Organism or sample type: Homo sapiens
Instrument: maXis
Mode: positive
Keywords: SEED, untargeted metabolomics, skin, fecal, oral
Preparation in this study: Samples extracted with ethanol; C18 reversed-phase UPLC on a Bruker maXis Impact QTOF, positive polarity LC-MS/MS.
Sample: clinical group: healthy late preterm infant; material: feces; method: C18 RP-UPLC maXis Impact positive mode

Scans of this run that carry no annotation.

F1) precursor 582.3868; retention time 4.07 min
133.0930 100
89.0653 78
177.1218 49
124.0883 40
102.0738 22
126.0288 22
155.1075 17
146.1025 15
579.3856 13
73.0343 12
117.0972 11
134.0966 10
481.3017 10
337.1237 9
87.0486 9
337.2701 9
356.2879 8
482.3056 8
111.0803 8
80.0569 8
338.2733 7
579.3445 7

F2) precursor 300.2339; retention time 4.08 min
85.0333 100
149.0685 32
300.2336 25
139.1201 22
144.1097 19
241.1567 18
105.0392 11
111.1222 7
86.0370 7
69.0749 7
119.0923 7
161.1399 6
107.0538 6
109.1087 5
121.1077 5
159.1259 5
95.0916 5
150.0721 5
171.0734 4
137.1009 4

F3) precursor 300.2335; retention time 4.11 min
85.0335 100
300.2339 17
241.1564 15
139.1194 11
144.1092 11
159.1257 9
69.0736 8
283.2563 8
111.1220 7
171.0756 6
121.1082 6
161.1412 6
145.1092 5
81.0746 5
119.0925 5
107.0921 5
95.0910 5
93.0749 5
105.0754 5
147.1238 4
133.1077 4
175.1584 4

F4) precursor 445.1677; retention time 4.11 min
310.0917 100
234.0709 52
233.0915 42
278.0640 37
178.0592 33
219.0475 29
264.0832 25
195.0869 21
311.0944 15
249.0605 12
210.0333 9
211.0397 9
277.1106 8
279.0681 8
194.0789 8
283.1867 7
312.0862 6
313.1379 6
179.0636 6
232.0542 6
235.0761 6
91.0610 5

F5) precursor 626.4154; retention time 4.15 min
623.0650 100
133.0926 30
624.0671 24
89.0653 22
541.0367 9
151.0473 8
177.1195 8
445.3221 6
155.1073 6
124.0874 5
102.0725 5
204.0992 4
315.2484 4

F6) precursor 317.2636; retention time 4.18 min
149.0671 100
105.0389 42
150.0696 11
159.1248 10
281.2413 7
161.1411 6
133.1084 5
145.1094 4
199.1577 4
131.0920 4

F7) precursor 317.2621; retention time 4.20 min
149.0665 100
105.0382 44
150.0701 11
159.1242 6

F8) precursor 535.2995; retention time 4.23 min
148.0107 100
126.0274 73
480.3032 61
462.2905 52
337.2682 43
533.2808 35
355.2786 34
409.2556 30
159.1231 27
138.0602 24
520.2955 22
395.2727 21
502.2869 19
518.2488 19
204.0956 18
145.1074 17
463.2963 17
535.3052 17
147.1239 15
319.2586 15
161.1388 13
208.0766 11

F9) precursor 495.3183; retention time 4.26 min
297.2353 100
315.2472 87
159.1245 29
126.0271 26
298.2396 26
414.3567 22
255.2244 19
462.2905 19
316.2506 18
279.2234 16
299.2508 15
161.1387 14
199.1574 14
273.2333 13
281.2404 13
271.2187 12
133.1057 12
147.1236 12
396.3444 11
337.2697 11
257.2031 10
493.3042 10

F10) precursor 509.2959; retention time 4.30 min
335.2521 100
297.2343 90
315.2465 70
460.2737 51
126.0271 40
227.1527 34
478.2835 32
208.0729 31
298.2366 26
253.1702 25
317.2418 23
353.2626 22
316.2486 21
199.1572 19
209.1416 18
255.2223 17
279.2234 17
133.0928 17
89.0641 16
159.1243 15
145.1072 14
225.1748 14

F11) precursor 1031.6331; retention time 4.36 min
462.2867 100
480.2981 54
498.3094 38
463.2900 29
481.3012 16
516.3209 15
499.3126 11
337.2666 10
1031.6344 8
464.2884 8
517.3242 5
482.2997 5

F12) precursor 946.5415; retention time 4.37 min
462.2868 100
480.2982 39
463.2900 29
498.3104 20
337.2666 14
481.3018 11
464.2881 8
516.3201 6
499.3128 6

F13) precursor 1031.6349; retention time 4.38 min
462.2869 100
480.2982 52
498.3100 35
463.2903 29
481.3019 15
516.3206 13
337.2668 11
499.3126 11
464.2879 8
1031.6360 7
482.3007 4
517.3235 4

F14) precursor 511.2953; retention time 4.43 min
462.2872 100
337.2675 71
126.0270 36
227.1527 31
253.2055 28
395.3113 28
159.1233 27
157.1080 26
208.0723 25
133.1068 24
319.2554 24
213.1731 23
145.1069 21
199.1558 20
227.1890 18
211.1571 18
209.1406 17
147.1225 16
351.1762 15
255.2210 14
131.0909 12
239.1899 12

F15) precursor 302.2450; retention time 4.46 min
85.0322 100
302.2457 18
243.1690 14
144.1076 10
123.1212 6
86.0355 5
159.1440 4

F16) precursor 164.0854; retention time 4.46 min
105.0392 100
95.0535 30
77.0425 20
106.0428 6

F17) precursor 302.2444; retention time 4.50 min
85.0317 100
302.2445 21
243.1691 12
144.1084 10
81.0757 6
149.1010 5
123.1218 5
147.1218 4
159.1254 4

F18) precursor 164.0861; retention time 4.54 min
105.0397 100
95.0537 29
77.0428 20
106.0429 7

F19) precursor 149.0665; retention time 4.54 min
105.0400 100
95.0532 32
77.0431 22
149.0673 15
106.0398 9

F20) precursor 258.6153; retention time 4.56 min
105.0386 100
215.0327 73
197.0211 52
163.0828 33
179.0096 26
160.9993 11
106.0422 9
216.0357 6
233.0446 6
95.0544 6
211.0380 5
164.0877 4
191.0682 4

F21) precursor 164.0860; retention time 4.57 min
105.0398 100
95.0538 32
77.0428 22
106.0432 8

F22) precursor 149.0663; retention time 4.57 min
105.0397 100
77.0430 27
95.0534 25
149.0661 19
106.0424 12

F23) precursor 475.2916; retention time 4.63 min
163.0829 100
239.1392 34
105.0385 17
117.0963 9
164.0864 8

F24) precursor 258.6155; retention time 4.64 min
215.0324 100
105.0386 77
197.0216 60
179.0103 31
163.0825 25
160.9985 15
216.0352 9
233.0438 7
198.0243 6
106.0433 6
191.0674 5
209.0789 4
112.9968 4

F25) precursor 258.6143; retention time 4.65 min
215.0316 100
105.0380 67
197.0209 54
179.0093 35
163.0823 17
160.9987 15
216.0370 7
233.0437 7
106.0415 6
191.0676 6
198.0252 4

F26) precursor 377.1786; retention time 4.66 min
215.0316 100
258.1128 99
295.0989 65
197.0207 47
313.1107 39
105.0383 38
179.0099 33
197.0920 28
191.0675 14
206.0957 13
160.9986 13
145.0763 13
149.0662 11
277.0872 9
216.0350 7
296.0986 7
163.0831 7
233.0428 7
255.0648 7
209.0777 6
198.0217 6
259.1173 5

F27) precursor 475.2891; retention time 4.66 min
163.0825 100
239.1380 32
105.0376 19
164.0857 10
117.0962 9
281.2398 5
299.2503 5

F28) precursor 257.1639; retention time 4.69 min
162.1185 100
85.0320 89
105.0383 85
144.1070 53
105.0737 45
163.0823 34
119.0897 27
107.0526 19
133.1056 18
79.0587 17
133.0707 16
91.0575 16
165.0963 15
93.0732 14
215.0318 14
107.0900 14
197.0190 13
95.0889 12
102.0958 11
103.0432 10
106.0425 9
81.0726 8

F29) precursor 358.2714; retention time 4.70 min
137.1370 100
95.0892 98
358.2723 77
155.1481 55
81.0731 51
144.1068 16
163.0816 14
105.0374 13
138.1408 12
85.0321 10
96.0919 8
299.1937 7
145.0540 7
147.1215 6
119.0897 6
135.1198 5
69.0738 4
156.1524 4
121.1037 4
67.0577 4

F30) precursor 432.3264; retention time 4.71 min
339.2801 100
414.3167 89
321.2685 61
201.1698 33
215.1863 32
107.0889 32
135.1210 32
147.1221 31
161.1382 31
158.0866 28
133.1051 28
159.1236 28
415.3188 25
227.1878 24
121.1052 23
213.1714 23
340.2839 22
175.1547 21
149.1375 20
245.1986 18
119.0900 18
177.1335 18

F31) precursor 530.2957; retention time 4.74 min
414.3142 100
339.2788 41
415.3178 29
321.2668 20
340.2823 13
215.1856 12
135.1217 10
147.1222 8
161.1370 8
159.1228 7
322.2721 7
211.1551 7
213.1702 6
261.1178 6
145.1070 6
199.1546 6
158.0853 6
149.1374 5
255.2194 5
201.1696 5
175.1542 5
189.1702 5

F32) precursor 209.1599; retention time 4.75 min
105.0366 100
149.0645 46
95.0528 11
77.0409 6

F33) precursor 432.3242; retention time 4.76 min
149.0638 100
339.2775 23
337.2644 23
412.2982 22
414.3132 22
213.1709 18
158.0869 18
147.1208 17
199.1541 15
107.0886 15
105.0374 14
319.2517 13
321.2677 13
209.1380 13
133.1045 13
185.1384 13
227.1505 12
161.1374 12
159.1219 12
150.0672 11
227.1870 11
201.1696 11

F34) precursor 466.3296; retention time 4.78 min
412.2967 100
337.2624 74
319.2513 36
413.2999 30
227.1496 27
158.0857 22
338.2656 22
213.1697 21
209.1382 20
199.1535 17
227.1859 12
159.1212 12
211.1540 11
320.2545 10
225.1703 9
430.3076 9
201.1692 8
185.1372 8
241.2020 8
295.2501 8
147.1208 8
229.1651 7

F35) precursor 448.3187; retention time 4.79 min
337.2625 100
412.2963 76
319.2520 41
213.1696 37
158.0850 30
338.2665 29
209.1384 29
227.1470 27
159.1215 23
199.1540 22
147.1212 21
211.1533 20
161.1375 17
227.1861 17
229.1651 16
145.1051 14
355.2740 14
295.2505 14
413.3010 13
133.1045 13
107.0892 13
215.1855 12

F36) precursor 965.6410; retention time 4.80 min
412.2967 100
430.3078 73
466.3299 35
448.3186 30
413.2999 29
464.2963 28
431.3110 22
337.2627 16
467.3332 11
449.3225 9
465.2993 8
414.3033 5
482.3075 4
338.2659 4

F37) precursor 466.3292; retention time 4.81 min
412.2962 100
337.2616 78
319.2508 36
413.2997 30
227.1494 29
158.0857 26
213.1694 25
201.1693 23
209.1382 23
338.2656 22
126.0254 21
199.1532 20
215.1852 17
159.1209 17
227.1857 15
147.1209 14
211.1534 14
464.2958 13
161.1368 13
133.1049 12
185.1377 11
145.1049 11

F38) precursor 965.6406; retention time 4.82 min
412.2960 100
430.3072 76
464.2961 37
466.3291 35
448.3186 30
413.2990 29
431.3107 21
337.2614 18
465.2993 11
467.3314 10
449.3218 8
482.3078 6
338.2652 5
414.3045 5

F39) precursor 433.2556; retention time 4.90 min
227.1337 100
245.1452 50
125.0995 50
189.1173 46
171.1063 23
97.1047 23
415.2453 15
228.1367 11
107.0886 11
135.0843 9
397.2336 9
153.0943 8
83.0888 6
246.1487 6
143.1100 6
190.1204 5
126.1023 4

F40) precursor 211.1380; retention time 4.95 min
105.0359 100
149.0634 47
95.0517 10
77.0408 5

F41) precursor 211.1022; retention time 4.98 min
105.0359 100
149.0634 45
95.0518 13
106.0406 6
77.0402 5

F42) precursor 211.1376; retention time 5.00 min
105.0361 100
149.0627 41
95.0514 11
106.0390 7

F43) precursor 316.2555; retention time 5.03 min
149.0628 100
105.0357 41
85.0307 21
150.0663 11
316.2555 5
106.0401 5
144.1051 4

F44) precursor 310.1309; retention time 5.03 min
166.9601 100
116.0191 31
118.0342 22
71.0156 13
100.0238 12
184.9702 9
205.1252 9
165.0944 7
123.0823 5
105.0355 5
119.0867 5
168.9584 5
107.0871 4

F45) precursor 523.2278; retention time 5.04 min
523.2289 100
463.2046 81
201.1318 37
403.1834 31
464.2077 20
143.0883 20
521.3149 19
521.3576 15
121.1032 13
159.1200 13
117.0720 13
202.1357 10
255.2151 10
201.1667 10
109.1049 10
147.1194 10
157.1030 10
161.1385 10
131.0908 9
133.1062 9
137.1004 9
107.0863 8

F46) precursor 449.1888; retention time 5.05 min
449.1887 100
333.1028 25
446.2561 8
429.3105 7
447.2516 6
334.1060 5
241.1474 4
245.1450 4
259.1594 4
125.0992 4
275.1159 3
227.1329 3
309.2654 3
203.1328 3
139.1146 3
145.1047 3
189.1198 3
233.0834 3
213.1671 2
147.1177 2
253.2004 2
276.1220 2

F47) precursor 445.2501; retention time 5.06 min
445.2511 100
149.0629 66
275.1153 37
333.1027 21
429.3108 17
233.0840 13
105.0368 11
227.1316 9
259.1602 8
387.2452 8
241.1488 7
121.1040 7
145.1015 6
150.0659 6
145.0531 5
189.1160 5
163.0785 5
203.1326 5
245.1437 5
253.2006 5
276.1198 5
309.2654 4

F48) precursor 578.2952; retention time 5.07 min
201.1328 100
337.1116 95
143.0880 70
261.1160 61
159.1209 45
523.2291 36
365.1459 27
338.1149 26
261.1534 25
183.1201 23
95.0517 18
202.1366 18
463.2067 17
403.1828 14
157.1050 12
262.1195 12
366.1484 11
147.0839 10
131.0881 10
575.3345 9
117.0717 9
219.1423 9

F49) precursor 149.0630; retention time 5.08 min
105.0389 100
95.0518 41
77.0411 30
149.0630 20
106.0461 15

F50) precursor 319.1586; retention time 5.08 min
319.1592 100
197.1191 20
150.0674 7
149.0617 6
151.0693 4
105.0346 4
131.0894 2
123.0834 2
107.0864 2
117.0738 2

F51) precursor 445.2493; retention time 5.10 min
429.3099 100
149.0626 34
163.0787 33
133.0684 32
445.2513 31
233.0841 28
145.1040 20
430.3139 20
105.0370 18
159.1203 13
213.1673 12
227.1852 11
121.1034 10
255.2154 10
321.2144 10
147.1202 9
241.2012 9
161.1355 9
131.0870 9
275.1157 8
107.0886 8
119.0868 8

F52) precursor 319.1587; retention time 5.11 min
319.1576 100
197.1193 15
150.0665 9
149.0626 8
91.0561 6
105.0356 6
151.0693 5
317.1850 4
161.1009 4
106.0406 3
131.0872 3
93.0717 3
111.0829 3
135.1189 3
133.1059 3

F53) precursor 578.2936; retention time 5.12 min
337.1113 100
201.1314 71
261.1150 70
338.1139 36
143.0892 34
365.1430 27
523.2283 21
159.1209 19
261.1522 18
183.1218 17
157.1041 17
321.1779 17
463.2034 16
575.3348 16
95.0512 14
262.1196 13
366.1487 13
219.1426 12
126.0581 10
147.0849 10
202.1363 9
155.0902 8

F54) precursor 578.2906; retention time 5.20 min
337.1101 100
261.1133 73
201.1305 62
321.1752 34
338.1129 31
143.0878 29
365.1422 26
183.1206 24
523.2251 24
261.1534 23
159.1194 21
463.1994 20
575.3325 17
262.1176 15
219.1418 14
403.1826 13
126.0250 10
145.1042 9
381.1992 9
366.1441 8
202.1334 8
135.0825 7

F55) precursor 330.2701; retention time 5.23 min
149.0622 100
165.0572 72
121.0305 35
105.0352 28
150.0650 11
166.0607 8

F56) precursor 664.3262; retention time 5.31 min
227.1459 100
609.2604 60
169.1028 47
287.1677 42
549.2393 24
185.1351 21
209.1348 18
228.1490 16
95.0508 16
489.2158 12
143.0870 12
347.1883 12
141.0719 11
429.1969 9
288.1723 8
337.1105 8
157.1032 8
183.1201 8
131.0870 8
305.1786 7
467.2330 6
105.0715 6

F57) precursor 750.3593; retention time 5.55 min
253.1597 100
695.2908 85
313.1808 73
635.2708 42
195.1175 34
373.2009 20
575.2499 19
254.1640 18
211.1483 16
271.1703 16
95.0500 13
314.1834 13
515.2225 12
493.2461 10
433.2220 10
169.1009 9
131.0870 9
553.2679 9
235.1498 8
613.2854 8
155.0860 7
173.0955 6

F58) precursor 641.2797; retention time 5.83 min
641.2797 100
453.1756 73
227.1252 56
471.1851 39
263.0770 24
454.1804 21
301.0929 15
415.1597 12
472.1895 11
337.1010 10
228.1298 9
245.0695 8
639.3307 7
189.1087 6
324.1432 5
416.1629 4
277.1386 4
638.3419 3
175.0950 3
133.0946 3
123.0816 3
227.0552 3

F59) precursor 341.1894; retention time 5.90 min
163.0731 100
105.0321 87
341.1895 48
285.1268 6
95.0847 6
259.1660 5
123.0793 5
133.1008 5
149.0596 4
164.0749 4

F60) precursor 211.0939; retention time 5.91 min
105.0322 100
149.0577 54
95.0482 12
209.1508 7
194.1252 6
106.0369 5
179.1046 5
150.0598 5
